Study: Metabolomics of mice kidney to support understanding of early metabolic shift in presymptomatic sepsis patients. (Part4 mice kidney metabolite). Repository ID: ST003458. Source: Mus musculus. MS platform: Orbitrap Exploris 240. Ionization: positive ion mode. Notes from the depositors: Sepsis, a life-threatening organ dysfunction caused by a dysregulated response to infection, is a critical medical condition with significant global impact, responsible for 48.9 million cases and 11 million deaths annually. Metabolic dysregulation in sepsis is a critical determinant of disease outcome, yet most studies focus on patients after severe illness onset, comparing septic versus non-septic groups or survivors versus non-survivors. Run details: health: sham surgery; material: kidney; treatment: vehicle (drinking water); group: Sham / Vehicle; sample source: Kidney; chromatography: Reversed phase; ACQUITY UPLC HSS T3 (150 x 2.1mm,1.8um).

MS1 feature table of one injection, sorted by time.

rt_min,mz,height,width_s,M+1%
6.12,433.302,3.5e5,5,-
6.12,687.347,3.4e5,3,-
6.12,261.144,3.4e5,3,-
6.12,656.338,2.9e5,3,-
6.12,113.096,2.8e5,5,-
6.12,453.900,2.6e5,3,-
6.12,316.127,2.6e5,3,-
6.13,502.290,1.8e6,3,62
6.13,507.309,1.6e6,3,62
6.13,312.153,1.4e6,3,-
6.13,601.331,1.0e6,3,57
6.13,223.108,9.6e5,3,-
6.13,393.221,8.4e5,3,39
6.13,670.354,6.8e5,3,-
6.13,225.121,6.4e5,5,-
6.13,159.076,5.5e5,3,-
6.13,520.335,4.8e5,3,-
6.13,331.198,4.5e5,3,-
6.13,313.186,3.5e5,3,-
6.13,619.373,3.1e5,3,-
6.13,222.149,2.8e5,3,-
6.13,429.277,2.7e5,3,-
6.13,158.118,2.4e5,5,-
6.14,235.111,2.2e6,3,-
6.14,203.139,2.2e6,3,-
6.14,640.839,1.2e6,3,63
6.14,401.251,1.2e6,3,-
6.14,830.393,1.1e6,3,-
6.14,276.134,1.1e6,4,-
6.14,829.993,1.1e6,3,22
6.14,830.594,7.7e5,3,-
6.14,132.102,6.8e5,4,-
6.14,600.857,6.1e5,3,65
6.14,829.792,5.8e5,3,-
6.14,830.795,5.4e5,3,-
6.14,83.049,5.2e5,3,-
6.14,751.754,4.4e5,3,-
6.14,886.855,2.6e5,3,-
6.14,458.309,2.6e5,3,-
6.14,616.368,2.5e5,3,-
6.15,159.065,2.8e6,4,10
6.15,474.293,2.4e6,3,-
6.15,585.293,1.7e6,3,82
6.15,227.079,1.3e6,3,-
6.15,830.194,1.2e6,3,-
6.15,677.390,1.2e6,3,103
6.15,556.831,1.0e6,3,-
6.15,262.119,9.2e5,3,-
6.15,508.275,8.8e5,3,-
6.15,352.187,8.2e5,3,-
6.15,487.240,7.5e5,3,-
6.15,563.796,6.8e5,3,53
6.15,433.243,6.5e5,3,-
6.15,414.236,6.0e5,3,83
6.15,622.332,5.4e5,2,57
6.15,314.181,4.9e5,3,-
6.15,877.435,4.6e5,3,120
6.15,508.544,4.3e5,3,-
6.15,719.346,4.2e5,3,-
6.15,190.107,4.2e5,3,-
6.15,159.092,3.8e5,3,-
6.15,199.058,3.7e5,5,-
6.15,297.154,3.6e5,3,-
6.15,690.389,3.6e5,3,-
6.15,698.731,3.4e5,3,184
6.15,872.815,3.3e5,3,-
6.15,283.129,3.3e5,3,-
6.15,245.092,2.8e5,3,-
6.15,557.296,2.6e5,3,-
6.15,172.097,2.5e5,5,-
6.16,527.780,2.5e6,3,62
6.16,585.588,1.4e6,3,80
6.16,146.060,1.0e6,3,-
6.16,417.235,8.5e5,3,-
6.16,752.892,8.3e5,2,-
6.16,387.296,8.2e5,3,-
6.16,877.877,7.6e5,3,87
6.16,514.316,5.9e5,3,55
6.16,668.897,5.6e5,2,-
6.16,690.638,4.5e5,3,-
6.16,713.841,4.4e5,3,79
6.16,508.295,4.3e5,3,80
6.16,72.081,4.1e5,3,-
6.16,241.658,3.8e5,3,-
6.16,668.646,3.7e5,3,84
6.16,305.022,3.7e5,3,-
6.16,419.244,3.7e5,4,-
6.16,130.086,3.7e5,3,-
6.16,400.201,3.6e5,3,-
6.16,482.309,3.5e5,2,-
6.16,510.261,3.5e5,3,-
6.16,374.169,3.3e5,3,-
6.16,445.636,3.0e5,7,63
6.16,832.996,3.0e5,3,-
6.16,891.862,2.9e5,3,-
6.16,269.126,2.4e5,4,-
6.18,621.058,2.6e6,3,-
6.18,620.807,2.2e6,3,-
6.18,368.229,1.9e6,3,18
6.18,328.732,1.0e6,3,42
6.18,621.559,8.8e5,3,-
6.18,535.796,7.6e5,3,49
6.18,554.797,7.2e5,3,63
6.18,577.320,6.7e5,2,26
6.18,574.617,6.0e5,3,87
6.18,370.200,4.7e5,3,-
6.18,708.077,4.2e5,3,110
6.18,497.252,3.0e5,4,-
6.18,404.222,2.7e5,5,-
6.18,563.623,2.5e5,3,-
6.19,117.055,1.2e6,4,-
6.19,541.650,1.1e6,3,72
6.19,450.287,9.9e5,3,47
6.19,269.147,5.6e5,4,-
6.19,534.623,5.0e5,3,91
6.19,209.138,3.9e5,3,-
6.19,144.065,3.3e5,3,-
6.19,134.081,2.6e5,4,-
6.20,166.086,2.4e6,3,-
6.20,259.105,1.4e6,3,-
6.20,439.267,7.5e5,2,-
6.20,410.719,6.7e5,2,-
6.20,786.780,6.0e5,3,-
6.20,497.231,5.3e5,4,-
6.20,249.123,5.3e5,3,-
6.20,615.831,5.3e5,3,-
6.20,820.437,5.1e5,3,109
6.20,382.227,4.5e5,4,66
6.20,786.579,4.2e5,3,-
6.20,647.344,3.7e5,3,-
6.20,432.245,3.5e5,3,-
6.20,305.090,3.1e5,3,-
6.20,454.228,3.1e5,3,-
6.20,185.128,2.9e5,2,-
6.20,367.059,2.7e5,3,-
6.21,243.134,1.5e6,3,-
6.21,337.685,1.1e6,3,44
6.21,261.145,8.3e5,3,-
6.21,692.918,7.5e5,3,56
6.21,411.222,7.4e5,3,-
6.21,594.846,6.5e5,3,63
6.21,674.363,6.2e5,3,33
6.21,393.727,6.1e5,3,-
6.21,735.403,5.6e5,3,74
6.21,643.969,4.2e5,3,-
6.21,326.169,3.7e5,5,-
6.21,373.245,3.3e5,5,-
6.21,171.114,3.0e5,5,-
6.22,599.391,2.5e6,3,33
6.22,621.766,1.2e6,3,61
6.22,593.345,1.1e6,3,114
6.22,359.240,9.2e5,3,-
6.22,515.580,8.8e5,3,95
6.22,772.866,8.7e5,3,71
6.22,584.377,8.6e5,2,-
6.22,472.240,8.0e5,3,29
6.22,265.122,7.8e5,3,-
6.22,583.976,6.7e5,3,-
6.22,371.229,5.5e5,3,-
6.22,552.278,5.4e5,3,-
6.22,612.352,5.1e5,3,99
6.22,316.176,4.2e5,2,-
6.22,379.877,4.2e5,3,86
6.22,115.075,3.8e5,3,-
6.22,494.223,3.2e5,3,-
6.22,584.311,3.1e5,3,-
6.22,534.289,3.0e5,5,-
6.22,445.260,2.9e5,3,-
6.23,509.794,2.5e6,3,45
6.23,632.859,2.2e6,3,-
6.23,647.398,2.2e6,3,98
6.23,843.141,2.1e6,3,125
6.23,549.986,1.9e6,3,93
6.23,233.150,1.5e6,3,-
6.23,632.608,1.4e6,3,123
6.23,559.320,1.1e6,3,-
6.23,743.180,8.8e5,3,45
6.23,633.360,8.1e5,3,-
6.23,824.476,6.3e5,3,77
6.23,292.692,6.0e5,3,-
6.23,389.239,6.0e5,5,24
6.23,742.929,5.6e5,3,130
6.23,714.452,4.5e5,3,-
6.23,357.729,4.3e5,3,-
6.23,520.785,4.2e5,3,-
6.23,135.102,4.1e5,3,-
6.23,607.676,2.6e5,3,-
6.23,503.282,2.5e5,3,-
6.23,73.065,2.4e5,3,-
6.23,374.238,2.4e5,3,-
6.24,415.261,2.3e6,3,45
6.24,147.076,1.6e6,3,-
6.24,288.155,1.0e6,3,-
6.24,360.202,9.1e5,3,-
6.24,310.138,8.6e5,3,-
6.24,434.207,8.5e5,3,-
6.24,304.187,6.3e5,3,-
6.24,576.317,6.2e5,4,-
6.24,607.865,6.1e5,2,-
6.24,471.263,5.9e5,3,83
